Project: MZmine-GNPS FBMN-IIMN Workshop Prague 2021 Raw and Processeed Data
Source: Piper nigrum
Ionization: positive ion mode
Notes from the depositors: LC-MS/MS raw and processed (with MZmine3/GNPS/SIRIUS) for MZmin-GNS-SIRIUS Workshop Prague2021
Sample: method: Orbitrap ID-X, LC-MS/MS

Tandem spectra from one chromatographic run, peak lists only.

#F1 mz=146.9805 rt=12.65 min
m=64.9269 h=1.00, m=79.0538 h=0.06, m=105.0695 h=0.02,
m=105.9534 h=0.16, m=123.9640 h=0.10, m=132.0678 h=0.02

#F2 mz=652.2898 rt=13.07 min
m=463.2122 h=0.13, m=491.2070 h=1.00, m=549.2473 h=0.18,
m=551.2286 h=0.47, m=563.2617 h=0.15, m=565.2737 h=0.08,
m=577.2436 h=0.35, m=592.2672 h=0.07, m=593.2736 h=0.08,
m=605.2530 h=0.08, m=609.2701 h=0.13, m=623.2857 h=0.28,
m=637.2644 h=0.15, m=652.2863 h=0.24

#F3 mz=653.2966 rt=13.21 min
m=464.2231 h=0.24, m=491.2113 h=0.12, m=492.2145 h=0.39,
m=550.2565 h=0.13, m=552.2349 h=0.14, m=564.2737 h=0.21,
m=565.2779 h=0.26, m=575.2680 h=0.21, m=578.2544 h=0.47,
m=593.2792 h=1.00, m=624.2935 h=0.22, m=635.2916 h=0.13,
m=638.2762 h=0.47, m=653.2991 h=0.65

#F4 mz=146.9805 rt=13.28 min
m=64.9273 h=1.00, m=79.0544 h=0.05, m=91.0545 h=0.02,
m=105.0702 h=0.04, m=105.9541 h=0.15, m=119.0860 h=0.03,
m=123.9648 h=0.11

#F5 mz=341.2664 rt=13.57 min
m=71.3212 h=0.05, m=114.5184 h=0.05, m=118.7271 h=0.04,
m=135.0441 h=0.11, m=154.1216 h=0.11, m=341.2656 h=1.00

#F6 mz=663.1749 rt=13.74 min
m=473.0900 h=0.07, m=475.1416 h=0.72, m=495.2646 h=0.04,
m=501.1207 h=0.07, m=502.1298 h=0.06, m=503.1367 h=0.46,
m=519.1683 h=0.07, m=529.1201 h=0.07, m=530.1205 h=0.26,
m=531.1303 h=0.09, m=546.1558 h=0.21, m=547.1611 h=0.08,
m=575.1575 h=0.25, m=603.1528 h=1.00

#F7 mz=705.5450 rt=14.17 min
m=87.0445 h=0.06, m=89.0607 h=1.00, m=90.0642 h=0.23,
m=91.0645 h=0.10, m=133.0876 h=0.27, m=134.0910 h=0.16,
m=135.0924 h=0.10, m=576.9462 h=0.05

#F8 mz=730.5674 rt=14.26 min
m=87.0449 h=0.13, m=89.0607 h=1.00, m=133.0876 h=0.37,
m=184.0765 h=0.09, m=197.2040 h=0.04, m=299.0681 h=0.06,
m=397.4691 h=0.06, m=632.5591 h=0.05

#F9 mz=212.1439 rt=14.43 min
m=110.0602 h=0.11, m=119.0841 h=0.05, m=124.0755 h=0.08,
m=155.8145 h=0.04, m=182.0966 h=0.05, m=196.1120 h=0.11,
m=212.1432 h=1.00

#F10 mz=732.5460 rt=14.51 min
m=87.0452 h=0.16, m=89.0608 h=1.00, m=103.0096 h=0.04,
m=133.0878 h=0.37, m=135.1481 h=0.05, m=184.0752 h=0.10,
m=403.2507 h=0.05

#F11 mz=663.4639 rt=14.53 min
m=383.1400 h=0.05, m=439.2036 h=0.11, m=495.2652 h=0.19,
m=551.3264 h=0.03, m=663.4644 h=1.00

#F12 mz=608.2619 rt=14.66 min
m=420.2304 h=0.14, m=452.2172 h=0.06, m=460.2299 h=0.06,
m=475.2130 h=0.50, m=476.2203 h=0.12, m=477.2310 h=0.16,
m=492.2509 h=0.09, m=502.2376 h=0.08, m=503.2434 h=1.00,
m=504.2422 h=0.06, m=521.2523 h=0.43, m=535.2327 h=0.05,
m=549.2480 h=0.32, m=608.2694 h=0.05

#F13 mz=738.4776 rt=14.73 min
m=91.0553 h=0.43, m=93.0710 h=0.84, m=95.0867 h=0.76,
m=105.0712 h=0.33, m=107.0869 h=0.38, m=109.1026 h=0.31,
m=119.0869 h=0.28, m=121.1028 h=0.42, m=147.1188 h=0.62,
m=171.1194 h=0.41, m=207.1411 h=0.33, m=281.1795 h=0.38,
m=335.2629 h=1.00, m=541.3970 h=0.34

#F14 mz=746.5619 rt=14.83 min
m=87.0450 h=0.13, m=89.0607 h=1.00, m=103.1136 h=0.02,
m=133.0878 h=0.40, m=177.1154 h=0.06, m=440.7460 h=0.02

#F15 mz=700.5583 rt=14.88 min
m=87.0453 h=0.18, m=89.0607 h=1.00, m=133.0877 h=0.44,
m=269.2515 h=0.18, m=446.3122 h=0.06, m=499.3072 h=0.08,
m=502.3929 h=0.07, m=603.2702 h=0.06, m=631.1092 h=0.06

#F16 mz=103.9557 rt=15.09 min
m=58.0649 h=0.35, m=60.0805 h=1.00, m=60.9578 h=0.11,
m=62.9287 h=0.70

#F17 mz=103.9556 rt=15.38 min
m=58.0649 h=0.32, m=59.0728 h=0.09, m=60.0805 h=1.00,
m=62.9288 h=0.55

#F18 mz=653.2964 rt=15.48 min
m=88.1044 h=0.06, m=158.9668 h=0.05, m=160.8481 h=0.06,
m=290.8630 h=0.06, m=492.5670 h=0.06, m=493.2588 h=0.37,
m=537.2510 h=0.23, m=547.2284 h=0.16, m=551.2679 h=0.21,
m=565.2774 h=0.18, m=566.2878 h=1.00, m=593.2689 h=0.10,
m=623.4717 h=0.08

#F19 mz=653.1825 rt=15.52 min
m=503.2433 h=0.12, m=504.2469 h=0.04, m=520.1306 h=0.29,
m=521.1373 h=0.02, m=521.2541 h=0.09, m=547.2342 h=0.03,
m=565.2433 h=1.00, m=594.2825 h=0.02, m=607.2516 h=0.03,
m=653.1814 h=0.02

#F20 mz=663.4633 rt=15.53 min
m=344.9541 h=0.03, m=383.1418 h=0.10, m=433.4604 h=0.03,
m=434.1925 h=0.03, m=439.2029 h=0.28, m=495.2651 h=0.50,
m=551.3247 h=0.08, m=555.4043 h=0.03, m=565.5464 h=0.03,
m=663.4641 h=1.00

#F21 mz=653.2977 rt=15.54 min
m=494.1508 h=0.03, m=504.2462 h=0.11, m=505.2505 h=0.02,
m=521.1335 h=0.03, m=522.2574 h=0.08, m=548.2364 h=0.04,
m=565.2437 h=0.12, m=566.2473 h=1.00, m=594.1679 h=0.05,
m=608.2583 h=0.03

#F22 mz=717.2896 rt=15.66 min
m=87.0450 h=0.13, m=89.0607 h=1.00, m=90.0642 h=0.15,
m=95.0863 h=0.11, m=133.0877 h=0.43, m=134.0907 h=0.06,
m=395.8211 h=0.05, m=502.6055 h=0.07, m=557.2630 h=0.07,
m=576.5078 h=0.12, m=601.2430 h=0.07, m=612.2457 h=0.06,
m=629.2770 h=0.16, m=630.2883 h=0.21

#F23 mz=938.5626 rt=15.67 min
m=126.1503 h=0.02, m=149.0597 h=0.04, m=163.1124 h=0.06,
m=181.0494 h=0.08, m=209.1169 h=0.46, m=219.1745 h=0.15,
m=237.1120 h=1.00, m=265.1793 h=0.06, m=293.1737 h=0.12,
m=332.4104 h=0.03, m=419.6739 h=0.03, m=643.3462 h=0.05

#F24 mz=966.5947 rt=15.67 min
m=100.0932 h=0.04, m=158.1867 h=0.07, m=181.0488 h=0.07,
m=209.1168 h=0.41, m=219.1747 h=0.18, m=237.1122 h=1.00,
m=265.1790 h=0.06, m=293.1739 h=0.08, m=683.3611 h=0.12,
m=684.3685 h=0.17, m=686.3776 h=0.12, m=846.2858 h=0.08

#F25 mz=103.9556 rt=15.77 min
m=58.0648 h=0.22, m=59.0728 h=0.05, m=60.0805 h=1.00,
m=62.9287 h=0.38

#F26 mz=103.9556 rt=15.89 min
m=58.0650 h=0.23, m=60.0805 h=1.00, m=62.9288 h=0.36

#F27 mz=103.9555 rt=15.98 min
m=58.0649 h=0.20, m=59.0729 h=0.07, m=60.0805 h=1.00,
m=62.9288 h=0.36

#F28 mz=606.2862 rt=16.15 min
m=459.2178 h=0.17, m=460.2212 h=0.89, m=461.2313 h=0.19,
m=462.2368 h=0.08, m=506.2585 h=0.05, m=519.2363 h=0.06,
m=520.2430 h=0.26, m=532.2474 h=0.06, m=547.2693 h=1.00,
m=548.2728 h=0.72, m=564.2674 h=0.05, m=575.2594 h=0.12,
m=579.3029 h=0.06, m=592.2643 h=0.07

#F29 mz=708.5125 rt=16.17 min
m=89.0608 h=0.06, m=133.0878 h=0.04, m=383.1468 h=0.06,
m=439.2103 h=0.29, m=495.1508 h=0.03, m=495.1878 h=0.03,
m=495.2731 h=1.00, m=551.3370 h=0.36, m=607.4012 h=0.06,
m=708.5060 h=0.09

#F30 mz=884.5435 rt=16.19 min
m=283.9986 h=0.09, m=473.1964 h=0.26, m=474.2057 h=0.20,
m=517.2220 h=0.13, m=519.2042 h=0.06, m=530.2303 h=0.06,
m=533.2177 h=0.46, m=534.2225 h=0.06, m=545.2173 h=1.00,
m=546.2256 h=0.07, m=547.2331 h=0.65, m=574.2223 h=0.08,
m=605.2386 h=0.53, m=606.2465 h=0.31

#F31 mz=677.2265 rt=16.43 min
m=93.0137 h=0.04, m=221.0806 h=0.05, m=261.0753 h=0.05,
m=277.8833 h=0.05, m=489.1581 h=1.00, m=516.1424 h=0.32,
m=517.1520 h=0.14, m=529.1521 h=0.13, m=579.8411 h=0.05,
m=589.2122 h=0.08, m=617.2060 h=0.48

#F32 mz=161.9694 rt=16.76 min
m=57.0353 h=0.36, m=100.0730 h=0.32, m=126.8771 h=0.36,
m=127.0183 h=0.38, m=146.0958 h=0.94, m=147.1041 h=1.00

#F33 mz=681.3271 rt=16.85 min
m=492.2119 h=0.06, m=495.2647 h=0.05, m=496.2695 h=0.11,
m=503.2438 h=0.47, m=504.2474 h=0.15, m=549.2855 h=0.35,
m=550.2890 h=0.06, m=565.2756 h=0.04, m=575.2659 h=0.12,
m=593.2754 h=1.00, m=594.2810 h=0.06, m=607.2897 h=0.07,
m=622.3117 h=0.08, m=635.2842 h=0.07

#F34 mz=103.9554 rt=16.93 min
m=58.0650 h=0.24, m=60.0805 h=1.00, m=62.9288 h=0.12

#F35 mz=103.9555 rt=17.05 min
m=58.0648 h=0.25, m=59.0730 h=0.06, m=60.0805 h=1.00,
m=62.9288 h=0.11

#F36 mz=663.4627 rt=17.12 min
m=175.0125 h=0.02, m=258.8342 h=0.02, m=327.0758 h=0.02,
m=371.1602 h=0.02, m=383.1398 h=0.11, m=439.2029 h=0.42,
m=477.1224 h=0.02, m=495.2652 h=0.78, m=551.3253 h=0.08,
m=663.4638 h=1.00

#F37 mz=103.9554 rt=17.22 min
m=58.0648 h=0.20, m=59.0727 h=0.05, m=60.0805 h=1.00,
m=62.9289 h=0.05

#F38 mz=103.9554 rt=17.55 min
m=58.0652 h=0.20, m=60.0808 h=1.00, m=62.9291 h=0.10,
m=74.0379 h=0.04

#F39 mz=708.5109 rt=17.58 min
m=89.0608 h=0.07, m=133.0873 h=0.03, m=383.1483 h=0.06,
m=439.2103 h=0.31, m=495.1882 h=0.03, m=495.2733 h=1.00,
m=551.3370 h=0.34, m=607.3977 h=0.04, m=708.5015 h=0.03

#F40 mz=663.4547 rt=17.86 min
m=327.0778 h=0.04, m=383.1406 h=0.17, m=439.2031 h=0.57,
m=495.2654 h=1.00, m=551.3279 h=0.11, m=663.4642 h=0.05

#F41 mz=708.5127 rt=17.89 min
m=383.1467 h=0.06, m=439.2101 h=0.29, m=495.1468 h=0.02,
m=495.1881 h=0.03, m=495.2729 h=1.00, m=497.2799 h=0.02,
m=551.3367 h=0.36, m=607.4002 h=0.06

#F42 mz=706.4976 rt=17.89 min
m=383.1472 h=0.07, m=439.2107 h=0.33, m=495.1475 h=0.03,
m=495.1886 h=0.03, m=495.2738 h=1.00, m=551.3377 h=0.32,
m=607.4008 h=0.05

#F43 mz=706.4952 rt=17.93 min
m=383.1466 h=0.06, m=439.2101 h=0.32, m=495.1468 h=0.02,
m=495.1881 h=0.03, m=495.2729 h=1.00, m=551.3367 h=0.32,
m=607.3998 h=0.05

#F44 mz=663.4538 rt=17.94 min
m=327.0778 h=0.04, m=383.1407 h=0.18, m=439.2030 h=0.57,
m=495.2653 h=1.00, m=551.3277 h=0.12, m=663.4637 h=0.02

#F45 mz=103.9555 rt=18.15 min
m=58.0648 h=0.21, m=60.0805 h=1.00, m=62.9288 h=0.38

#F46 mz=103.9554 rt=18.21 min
m=58.0652 h=0.24, m=60.0809 h=1.00, m=62.9291 h=0.62

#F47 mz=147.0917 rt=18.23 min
m=64.9269 h=1.00, m=105.9535 h=0.11, m=123.9640 h=0.15,
m=147.0914 h=0.02

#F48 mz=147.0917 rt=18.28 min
m=64.9269 h=1.00, m=105.9534 h=0.11, m=123.9640 h=0.15

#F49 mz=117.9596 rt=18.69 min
m=58.0649 h=1.00, m=59.0727 h=0.68, m=59.9300 h=0.09,
m=72.9368 h=0.02, m=76.9327 h=0.20, m=94.9433 h=0.10

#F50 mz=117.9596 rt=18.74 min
m=58.0648 h=1.00, m=59.0727 h=0.67, m=59.9299 h=0.11,
m=72.9367 h=0.02, m=76.9326 h=0.24, m=94.9431 h=0.12

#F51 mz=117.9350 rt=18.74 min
m=58.0648 h=1.00, m=59.0727 h=0.64, m=59.9299 h=0.12,
m=72.9368 h=0.03, m=76.9326 h=0.26, m=94.9431 h=0.14

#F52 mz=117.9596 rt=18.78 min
m=58.0649 h=1.00, m=59.0727 h=0.66, m=59.9300 h=0.11,
m=72.9368 h=0.02, m=76.9326 h=0.25, m=94.9432 h=0.14

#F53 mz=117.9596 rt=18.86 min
m=58.0648 h=1.00, m=59.0727 h=0.67, m=59.9299 h=0.12,
m=72.9367 h=0.03, m=76.9326 h=0.27, m=94.9431 h=0.13

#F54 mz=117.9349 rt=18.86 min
m=58.0648 h=1.00, m=59.0726 h=0.65, m=59.9299 h=0.12,
m=72.9367 h=0.02, m=76.9326 h=0.30, m=94.9431 h=0.16

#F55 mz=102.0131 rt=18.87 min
m=56.9645 h=1.00, m=88.0227 h=0.05, m=97.0072 h=0.02

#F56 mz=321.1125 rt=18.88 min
m=91.0542 h=0.04, m=92.8665 h=0.04, m=103.0545 h=0.07,
m=113.9641 h=0.10, m=131.0497 h=0.51, m=135.0445 h=0.33,
m=149.0604 h=0.98, m=161.0604 h=1.00, m=165.8136 h=0.03,
m=173.0606 h=0.28, m=185.0608 h=0.08, m=205.1023 h=0.05,
m=233.0968 h=0.07, m=263.1073 h=0.04

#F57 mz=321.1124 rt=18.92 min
m=103.0544 h=0.08, m=131.0495 h=0.42, m=131.9742 h=0.04,
m=135.0445 h=0.36, m=149.0603 h=1.00, m=161.0603 h=0.83,
m=173.0607 h=0.17, m=185.0603 h=0.06, m=233.0964 h=0.07,
m=263.1087 h=0.04, m=291.1008 h=0.04, m=304.3584 h=0.03

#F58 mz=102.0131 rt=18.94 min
m=56.9645 h=1.00, m=58.0649 h=0.02, m=78.9966 h=0.03,
m=79.0175 h=0.04, m=97.0072 h=0.02

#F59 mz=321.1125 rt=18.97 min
m=103.0542 h=0.08, m=113.9638 h=0.04, m=131.0497 h=0.42,
m=135.0446 h=0.34, m=149.0603 h=1.00, m=161.0604 h=0.92,
m=173.0605 h=0.18, m=185.0598 h=0.07, m=233.0969 h=0.05,
m=263.1091 h=0.04

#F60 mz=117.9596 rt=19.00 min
m=58.0648 h=1.00, m=59.0727 h=0.68, m=59.9299 h=0.11,
m=72.9367 h=0.02, m=76.9326 h=0.25, m=94.9431 h=0.14

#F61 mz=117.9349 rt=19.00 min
m=58.0649 h=1.00, m=59.0727 h=0.65, m=59.9300 h=0.12,
m=72.9367 h=0.03, m=76.9326 h=0.27, m=94.9431 h=0.14

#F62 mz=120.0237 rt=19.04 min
m=55.9342 h=0.05, m=58.0649 h=0.08, m=59.9299 h=0.10,
m=60.9862 h=0.13, m=61.9276 h=0.15, m=65.0383 h=0.04,
m=77.9405 h=0.04, m=78.9302 h=0.39, m=78.9967 h=1.00,
m=96.9408 h=0.20, m=97.0073 h=0.77, m=102.0126 h=0.05,
m=102.0913 h=0.04, m=120.0233 h=0.06

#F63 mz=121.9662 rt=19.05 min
m=60.9862 h=0.06, m=62.9287 h=1.00, m=63.9272 h=0.03,
m=78.9967 h=0.29, m=79.0540 h=0.04, m=80.9300 h=0.04,
m=97.0072 h=0.22, m=99.0031 h=0.03, m=103.9553 h=0.03,
m=107.0726 h=0.02, m=116.9660 h=0.06, m=121.9661 h=0.02

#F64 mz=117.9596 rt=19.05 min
m=58.0648 h=1.00, m=59.0727 h=0.64, m=59.9300 h=0.11,
m=72.9368 h=0.02, m=76.9326 h=0.21, m=94.9432 h=0.11

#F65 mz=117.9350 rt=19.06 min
m=58.0652 h=1.00, m=59.0730 h=0.68, m=59.9303 h=0.12,
m=72.9372 h=0.02, m=76.9331 h=0.26, m=94.9438 h=0.14

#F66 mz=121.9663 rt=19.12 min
m=60.9862 h=0.05, m=62.9287 h=1.00, m=63.9271 h=0.03,
m=78.9967 h=0.37, m=79.0539 h=0.06, m=80.9298 h=0.04,
m=97.0072 h=0.25, m=98.9404 h=0.03, m=98.9553 h=0.04,
m=99.0030 h=0.02, m=103.9551 h=0.04, m=104.0086 h=0.02,
m=116.9657 h=0.08, m=121.9659 h=0.03

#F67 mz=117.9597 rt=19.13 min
m=58.0649 h=1.00, m=59.0727 h=0.68, m=59.9300 h=0.09,
m=72.9368 h=0.02, m=76.9327 h=0.22, m=94.9432 h=0.11

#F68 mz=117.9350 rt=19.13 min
m=58.0648 h=1.00, m=59.0727 h=0.65, m=59.9300 h=0.10,
m=72.9368 h=0.02, m=76.9326 h=0.23, m=94.9432 h=0.12

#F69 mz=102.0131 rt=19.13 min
m=56.9645 h=1.00, m=58.0648 h=0.03, m=60.9574 h=0.04,
m=78.9966 h=0.05, m=79.0174 h=0.04, m=97.0072 h=0.05

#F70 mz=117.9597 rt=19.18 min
m=58.0649 h=1.00, m=59.0727 h=0.69, m=59.9300 h=0.09,
m=72.9368 h=0.02, m=76.9327 h=0.20, m=94.9432 h=0.11

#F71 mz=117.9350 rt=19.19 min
m=58.0649 h=1.00, m=59.0727 h=0.67, m=59.9300 h=0.10,
m=72.9368 h=0.02, m=76.9326 h=0.24, m=94.9432 h=0.12

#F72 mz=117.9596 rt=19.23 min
m=58.0649 h=1.00, m=59.0727 h=0.67, m=59.9300 h=0.08,
m=76.9327 h=0.18, m=94.9432 h=0.09

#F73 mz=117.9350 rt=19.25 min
m=57.9346 h=0.02, m=58.0649 h=1.00, m=59.0727 h=0.70,
m=59.9300 h=0.10, m=72.9368 h=0.02, m=76.9326 h=0.23,
m=94.9432 h=0.11

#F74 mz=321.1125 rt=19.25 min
m=83.9980 h=0.02, m=103.0545 h=0.08, m=128.0984 h=0.02,
m=131.0497 h=0.41, m=135.0445 h=0.34, m=143.0502 h=0.03,
m=149.0604 h=1.00, m=161.0604 h=0.75, m=173.0607 h=0.20,
m=185.0605 h=0.05, m=205.1021 h=0.04, m=233.0969 h=0.06,
m=261.0931 h=0.03, m=263.1090 h=0.05

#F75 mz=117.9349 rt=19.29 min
m=58.0648 h=1.00, m=59.0726 h=0.67, m=59.9299 h=0.08,
m=72.9367 h=0.02, m=76.9325 h=0.20, m=94.9431 h=0.10

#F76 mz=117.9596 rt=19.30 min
m=58.0649 h=1.00, m=59.0727 h=0.67, m=59.9300 h=0.07,
m=76.9327 h=0.16, m=94.9432 h=0.08
